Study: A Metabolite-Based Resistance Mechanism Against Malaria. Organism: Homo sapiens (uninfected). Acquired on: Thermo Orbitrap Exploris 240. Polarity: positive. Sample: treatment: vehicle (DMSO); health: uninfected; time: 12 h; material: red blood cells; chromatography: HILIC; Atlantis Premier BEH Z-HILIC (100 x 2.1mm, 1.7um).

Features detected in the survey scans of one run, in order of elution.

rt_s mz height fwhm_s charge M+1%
513 218.1075 6.7e4 8 - -
514 896.7951 1.3e5 7 1 46
514 352.2452 9.2e4 8 - -
514 804.8432 7.9e4 5 - -
514 417.8786 6.4e4 18 - -
514 385.2917 6.4e4 14 - -
514 195.1223 6.4e4 9 - -
515 331.2085 9.5e4 17 - -
516 217.1042 5.2e5 18 - -
516 261.1304 4.7e5 16 - -
516 115.1227 2.7e5 7 - -
516 182.0896 9.8e4 15 - -
516 306.8942 7.6e4 19 - -
517 144.1016 3.5e5 4 1 9
517 250.0407 3.3e5 7 1 9
517 173.0781 2.9e5 18 1 10
517 176.1278 2.0e5 23 - -
517 215.1249 1.0e5 13 - -
517 250.1772 9.8e4 10 - -
517 341.2655 7.9e4 9 - -
517 299.1823 7.9e4 17 - -
517 349.8913 7.8e4 19 - -
518 72.0806 2.8e5 4 - -
518 273.1668 9.0e4 25 - -
518 228.1338 6.9e4 6 - -
518 139.0475 6.3e4 17 - -
519 194.1172 4.9e5 41 - -
519 144.1016 4.7e5 5 1 7
519 378.8995 9.8e4 17 - -
519 446.8868 9.3e4 13 - -
519 514.8740 6.8e4 13 - -
520 241.1543 1.2e5 28 - -
520 69.0446 7.2e4 65 - -
520 436.8582 7.0e4 9 - -
521 115.1227 4.3e5 6 - -
521 166.0859 6.8e4 22 - -
522 103.1227 6.8e4 20 - -
523 305.1476 5.5e5 11 1 13
523 231.1699 8.7e4 7 - -
524 232.8962 9.9e4 16 - -
524 368.2191 7.8e4 18 1 24
524 88.0754 2.6e5 16 - -
524 261.1440 9.3e4 6 - -
525 145.1697 7.8e4 63 - -
526 139.1227 3.6e5 223 - -
526 143.1540 1.4e5 65 1 10
527 115.1227 5.1e5 10 - -
527 113.1071 4.8e5 18 - -
527 100.1118 1.6e5 37 - -
527 90.0911 1.2e5 68 - -
527 117.1384 1.1e5 64 - -
528 74.0972 1.0e5 5 - -
530 130.1588 3.6e5 23 - -
530 72.0806 3.1e5 12 - -
530 245.1062 1.5e5 12 1 10
531 230.0953 4.6e5 8 1 13
531 195.1225 2.3e5 18 - -
532 118.0860 4.6e5 23 - -
532 274.0852 6.0e4 11 - -
533 176.0402 3.1e5 4 - -
533 133.0734 2.3e5 4 - -
533 176.0291 1.1e5 11 - -
535 277.1043 1.0e5 60 - -
535 172.0304 2.1e5 5 - -
535 190.1295 6.1e4 16 - -
536 244.0277 8.6e4 16 - -
537 64.0157 3.1e5 10 - -
537 86.0598 8.3e4 12 - -
538 88.0755 2.4e5 10 - -
538 509.2466 1.9e5 14 1 21
538 249.1553 1.1e5 14 - -
539 136.0478 4.9e5 13 - -
539 406.1312 1.0e5 9 - -
539 384.1494 1.0e5 10 - -
539 378.1776 7.9e4 15 - -
539 188.1277 7.1e4 27 - -
539 385.0529 6.9e4 11 - -
539 363.0709 6.3e4 8 - -
540 176.0403 5.8e5 12 1 4
540 132.0806 2.8e5 12 - -
540 329.0915 1.5e5 12 - -
540 460.1607 8.4e4 11 - -
540 298.9805 8.0e4 8 - -
540 422.1052 7.4e4 8 - -
540 623.7914 6.1e4 6 - -
541 184.9852 4.0e5 26 - -
541 192.0142 2.6e5 13 - -
541 323.0835 1.2e5 12 - -
541 516.1219 8.8e4 8 - -
541 563.2402 6.8e4 6 - -
542 307.1096 4.7e5 12 1 9
542 438.1788 4.7e5 11 1 15
542 678.3351 2.7e5 7 1 18
542 432.1708 2.6e5 8 - -
542 152.0218 2.5e5 13 - -
542 569.2479 2.1e5 9 1 15
542 525.2842 1.6e5 7 1 27
542 301.1014 1.2e5 6 - -
542 454.1527 1.0e5 11 - -
542 700.3172 9.7e4 10 - -
542 809.4049 7.5e4 6 - -
542 582.2019 6.3e4 6 - -
542 612.8001 6.1e4 6 2 46
543 264.1428 1.5e5 11 1 18
544 218.1860 6.1e4 23 - -
545 94.0618 1.9e5 9 - -
545 616.1753 9.9e4 61 - -
547 157.1333 1.1e5 61 - -
547 380.3364 6.0e4 58 - -
550 102.1275 2.4e5 41 - -
550 182.1648 2.2e5 43 - -
551 162.1122 1.8e5 61 1 10
552 263.0823 3.5e5 12 1 7
552 169.9856 2.9e5 9 - -
552 247.1083 1.8e5 13 1 10
552 148.0037 7.7e4 8 - -
553 185.9594 1.4e5 10 - -
553 102.0547 1.1e5 8 - -
554 129.0656 3.4e5 10 1 5
554 124.0787 2.6e5 9 - -
555 115.1228 4.8e5 31 - -
555 164.0291 1.2e5 12 - -
555 180.0030 6.3e4 13 - -
556 194.1172 3.8e5 5 - -
556 72.0807 3.0e5 41 - -
558 102.1275 2.2e5 6 - -
559 113.1071 4.6e5 12 - -
559 184.1805 2.9e5 62 - -
560 256.1751 1.0e5 63 - -
561 194.1172 4.0e5 10 - -
561 182.1648 2.1e5 4 - -
561 438.3781 6.9e4 63 - -
562 210.1961 9.9e4 68 - -
563 156.1492 1.0e5 60 - -
564 242.9250 6.2e4 19 - -
565 182.1649 2.2e5 15 - -
565 118.1224 6.6e4 61 - -
567 226.9512 8.8e4 18 - -
570 116.1068 1.0e5 63 - -
570 375.3211 9.0e4 32 - -
571 194.1172 3.9e5 9 - -
571 130.1588 3.4e5 34 - -
572 113.1071 4.6e5 15 - -
572 103.1228 7.3e4 32 - -
573 240.1802 1.4e5 34 - -
573 305.1477 1.1e5 18 - -
573 97.0758 7.7e4 66 - -
573 159.1489 6.4e4 61 - -
573 172.0667 1.8e5 6 - -
573 247.1082 1.4e5 5 - -
574 100.1118 1.7e5 21 - -
574 284.2063 1.2e5 58 - -
574 368.2191 9.2e4 6 - -
574 251.1849 6.6e4 58 - -
575 299.0432 4.6e5 5 1 10
575 543.1496 1.1e5 5 - -
575 352.2452 7.2e4 4 - -
575 317.0072 6.7e4 6 - -
575 351.0567 6.6e4 6 - -
576 283.0693 6.2e5 6 1 7
576 537.1416 3.3e5 5 - -
576 88.0755 2.7e5 34 - -
576 298.1538 1.9e5 5 - -
576 74.0977 1.3e5 9 - -
576 189.1231 8.0e4 6 - -
577 521.1676 6.3e5 6 - -
577 759.2659 5.9e5 7 1 38
577 302.1139 2.2e5 8 - -
577 167.1540 2.1e5 74 - -
577 555.1051 1.4e5 4 - -
577 557.1008 6.5e4 5 - -
578 172.0668 3.3e5 10 - -
578 748.2744 2.9e5 7 2 62
578 775.2396 1.9e5 6 - -
578 300.2012 1.6e5 419 - -
578 629.2257 1.6e5 13 - -
578 630.2241 1.3e5 4 - -
578 262.0840 1.2e5 4 - -
578 552.0974 1.1e5 14 - -
579 132.1017 4.2e5 47 - -
579 501.1912 2.8e5 12 - -
579 295.0250 2.0e5 13 - -
579 756.7621 1.0e5 7 - -
579 284.1412 9.6e4 4 - -
579 187.1261 6.0e4 5 - -
580 239.0918 4.6e5 11 - -
580 536.1207 2.4e5 10 - -
580 522.2616 2.3e5 10 - -
580 283.1124 8.7e4 7 - -
581 241.1125 5.3e5 11 - -
581 864.3197 5.1e5 9 - -
581 740.2823 5.0e5 10 - -
581 768.2129 4.2e5 8 - -
581 539.1171 3.6e5 10 - -
581 81.9209 3.6e5 12 - -
581 191.1023 2.0e5 9 - -
581 481.2052 1.5e5 10 - -
581 297.0205 1.2e5 12 - -
581 370.1748 1.2e5 13 - -
581 296.0230 1.1e5 9 - -
